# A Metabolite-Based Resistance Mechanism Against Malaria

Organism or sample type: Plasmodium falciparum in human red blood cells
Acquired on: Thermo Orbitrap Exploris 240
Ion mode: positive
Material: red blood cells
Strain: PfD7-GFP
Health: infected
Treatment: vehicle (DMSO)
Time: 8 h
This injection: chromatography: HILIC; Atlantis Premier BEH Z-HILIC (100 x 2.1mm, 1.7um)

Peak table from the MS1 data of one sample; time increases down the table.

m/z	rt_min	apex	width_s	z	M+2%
755.1486	15.15	1.2e5	11	-	-
347.2282	15.15	1.2e5	10	-	-
759.7529	15.15	1.1e5	7	-	-
848.9390	15.15	1.1e5	19	-	-
755.8997	15.15	8.4e4	9	-	-
839.4401	15.16	2.0e5	17	-	-
756.4000	15.16	1.8e5	25	-	-
890.1745	15.16	1.7e5	11	-	-
838.5537	15.16	1.5e5	31	-	-
794.5218	15.16	9.8e4	7	-	-
850.2801	15.18	2.4e5	23	-	-
797.7374	15.18	1.7e5	15	-	-
758.2501	15.18	1.4e5	13	-	-
765.4040	15.18	1.1e5	10	-	-
795.3149	15.18	1.0e5	12	-	-
894.4676	15.18	7.7e4	7	-	-
805.5821	15.19	2.2e5	11	-	-
896.6437	15.19	2.1e5	17	-	-
796.0525	15.19	1.8e5	9	-	-
887.1134	15.19	1.6e5	17	-	-
888.9394	15.19	1.3e5	7	-	-
893.6403	15.19	9.7e4	7	-	-
805.2623	15.19	8.3e4	7	-	-
341.0535	15.19	6.9e4	15	-	-
843.2748	15.21	2.6e5	5	-	-
888.1141	15.21	2.4e5	14	-	-
892.7600	15.21	1.9e5	5	1	-
892.2934	15.21	1.8e5	31	-	-
836.5494	15.21	1.7e5	7	-	-
858.3374	15.21	1.6e5	14	-	-
888.8783	15.21	1.4e5	11	-	-
882.4071	15.21	9.5e4	11	-	-
887.4074	15.22	1.6e5	28	-	-
805.4237	15.22	1.3e5	6	-	-
888.7634	15.22	1.3e5	8	-	-
892.5273	15.22	1.1e5	23	-	-
838.6083	15.24	2.1e5	11	-	-
838.3308	15.24	2.0e5	11	-	-
794.4725	15.24	1.6e5	9	-	-
800.2604	15.24	1.6e5	14	-	-
895.3484	15.24	1.1e5	10	-	-
837.4421	15.24	9.5e4	8	-	-
845.5491	15.24	9.0e4	6	-	-
793.4193	15.24	8.1e4	10	-	-
240.1801	15.24	8.1e4	6	-	-
840.9442	15.25	4.7e5	15	-	-
757.6517	15.25	2.7e5	3	-	-
890.0570	15.25	2.3e5	19	-	-
850.1133	15.25	2.1e5	16	-	-
756.5011	15.25	2.0e5	8	-	-
756.9498	15.25	1.9e5	6	-	-
885.4076	15.25	1.6e5	19	-	-
800.3114	15.25	1.5e5	10	-	-
837.1069	15.25	1.4e5	9	-	-
886.5254	15.25	1.4e5	37	-	-
849.0515	15.25	9.6e4	6	-	-
61.0395	15.25	9.1e4	114	-	-
795.4724	15.27	2.1e5	22	-	-
794.2082	15.27	2.1e5	15	-	-
839.9978	15.27	1.8e5	7	-	-
891.7637	15.28	2.4e5	9	-	-
422.0353	15.28	1.8e5	8	-	-
844.7751	15.28	1.8e5	28	-	-
889.0582	15.28	1.7e5	5	-	-
896.7612	15.28	1.6e5	9	-	-
796.6827	15.28	1.5e5	12	-	-
585.3707	15.28	1.3e5	6	-	-
882.5769	15.28	1.3e5	9	-	-
858.1705	15.28	1.3e5	10	-	-
758.7003	15.28	1.2e5	7	-	-
844.9996	15.28	1.1e5	5	-	-
887.0536	15.28	1.0e5	5	-	-
838.0516	15.30	2.3e5	16	-	-
589.0432	15.30	2.1e5	9	-	-
802.1547	15.30	1.5e5	11	-	-
584.0877	15.31	6.3e5	8	1	-
405.0086	15.31	3.7e5	8	-	-
793.1025	15.31	2.2e5	5	-	-
799.8397	15.31	2.0e5	12	-	-
887.5255	15.31	2.0e5	23	-	-
887.1745	15.31	1.8e5	14	-	-
896.3476	15.31	1.5e5	13	-	-
723.1442	15.31	1.5e5	5	-	-
893.8191	15.31	1.3e5	16	-	-
889.3495	15.31	1.3e5	8	-	-
795.8941	15.31	1.0e5	6	-	-
798.8410	15.31	9.5e4	16	-	-
293.1890	15.33	2.4e5	7	-	-
890.2919	15.33	2.2e5	10	-	-
896.4087	15.33	2.1e5	10	-	-
798.6844	15.33	1.9e5	41	-	-
885.6333	15.33	1.7e5	11	-	-
886.4076	15.33	1.6e5	13	-	-
793.8921	15.33	1.4e5	13	-	-
799.8909	15.35	2.1e5	19	-	-
839.3871	15.35	2.0e5	17	-	-
846.7744	15.35	1.8e5	5	-	-
896.7022	15.35	1.7e5	13	-	-
798.8934	15.35	1.7e5	10	-	-
882.2955	15.35	1.7e5	12	-	-
846.6634	15.35	1.5e5	27	3	-
758.6006	15.35	1.3e5	10	-	-
794.4195	15.35	1.3e5	7	-	-
839.2744	15.35	1.1e5	6	-	-
840.2767	15.36	4.0e5	18	-	-
723.2394	15.36	2.8e5	8	-	-
799.6851	15.36	2.6e5	5	-	-
759.7013	15.36	2.6e5	13	-	-
793.8402	15.36	1.9e5	9	-	-
805.4751	15.36	1.8e5	18	-	-
858.2256	15.36	1.6e5	14	-	-
841.8331	15.38	3.5e5	9	-	-
882.4641	15.38	2.5e5	16	-	-
800.0485	15.38	1.9e5	21	-	-
754.9985	15.38	1.8e5	5	-	-
756.2485	15.38	1.7e5	10	-	-
802.3662	15.38	1.6e5	12	-	-
839.8314	15.38	1.6e5	8	-	-
888.9973	15.38	1.5e5	5	-	-
837.5537	15.38	1.3e5	16	-	-
765.3538	15.38	1.2e5	8	-	-
795.2618	15.38	1.2e5	7	-	-
98.9744	15.38	1.1e5	8	-	-
892.7023	15.39	1.8e5	9	-	-
836.4405	15.39	1.6e5	11	-	-
888.8215	15.39	1.5e5	11	-	-
836.0505	15.39	1.4e5	6	-	-
837.6067	15.39	1.4e5	10	-	-
838.3855	15.41	2.1e5	29	-	-
892.4686	15.41	1.8e5	21	-	-
798.9439	15.41	1.8e5	7	-	-
758.2009	15.41	1.8e5	15	-	-
886.4671	15.41	1.6e5	12	-	-
798.6311	15.41	1.5e5	8	-	-
757.9006	15.41	1.5e5	12	-	-
838.4398	15.41	1.4e5	7	-	-
845.9403	15.41	1.3e5	11	-	-
836.1613	15.41	1.3e5	6	-	-
268.1036	15.42	1.7e5	220	-	-
793.2091	15.42	1.5e5	10	-	-
882.4084	15.42	1.2e5	11	-	-
848.4440	15.42	1.0e5	11	-	-
803.3102	15.42	8.2e4	6	-	-
799.7370	15.44	1.9e5	15	-	-
885.5783	15.44	1.6e5	11	-	-
793.3124	15.44	1.6e5	9	-	-
837.7742	15.44	1.2e5	11	-	-
721.5732	15.44	1.1e5	7	-	-
843.1087	15.45	1.8e5	12	-	-
845.7735	15.45	1.3e5	14	-	-
837.1637	15.45	1.2e5	13	-	-
805.7405	15.47	3.1e5	5	-	-
850.3360	15.47	2.9e5	15	-	-
757.7012	15.47	2.8e5	6	-	-
796.5795	15.47	2.6e5	17	-	-
846.9403	15.47	2.2e5	28	-	-
885.6868	15.47	1.9e5	22	-	-
802.4703	15.47	1.7e5	12	-	-
893.7026	15.47	1.3e5	36	-	-
765.4024	15.47	1.2e5	7	-	-
144.9565	15.47	1.2e5	49	-	-
805.4218	15.47	1.2e5	8	-	-
889.5861	15.48	2.9e5	17	-	-
800.2075	15.48	2.6e5	14	-	-
894.2900	15.48	1.9e5	11	-	-
837.2184	15.48	1.9e5	19	-	-
888.4095	15.48	1.8e5	18	-	-
800.3131	15.48	1.7e5	11	-	-
756.7002	15.48	1.5e5	10	-	-
846.1650	15.48	1.2e5	6	-	-
793.9968	15.50	3.0e5	15	-	-
797.7896	15.50	2.4e5	9	-	-
839.6641	15.50	2.3e5	8	-	-
798.5787	15.50	2.2e5	6	-	-
843.0548	15.50	2.1e5	28	-	-
887.5846	15.50	1.7e5	22	-	-
896.8193	15.50	1.2e5	6	-	-
802.5242	15.50	9.4e4	7	-	-
79.0210	15.50	8.7e4	6	-	-
125.9860	15.51	3.9e5	191	-	-
798.4733	15.51	3.1e5	17	-	-
892.1752	15.51	2.7e5	28	-	-
894.3491	15.51	2.7e5	8	-	-
779.7911	15.51	2.3e5	4	-	-
888.3510	15.51	2.2e5	10	-	-
893.5869	15.51	2.1e5	6	1	-
896.6451	15.51	1.9e5	5	-	-
837.2755	15.51	1.6e5	17	-	-
760.0969	15.51	1.4e5	7	-	-
779.8811	15.51	1.3e5	8	-	-
184.1804	15.51	9.6e4	4	-	-
838.7201	15.53	3.1e5	20	-	-
797.6845	15.53	2.3e5	6	-	-
795.5264	15.53	2.3e5	20	-	-
858.2814	15.53	1.7e5	11	-	-
759.1007	15.53	1.6e5	6	-	-
858.3912	15.53	1.6e5	12	-	-
793.4170	15.53	1.5e5	14	-	-
882.2410	15.53	1.2e5	10	-	-
167.1539	15.53	9.4e4	7	-	-
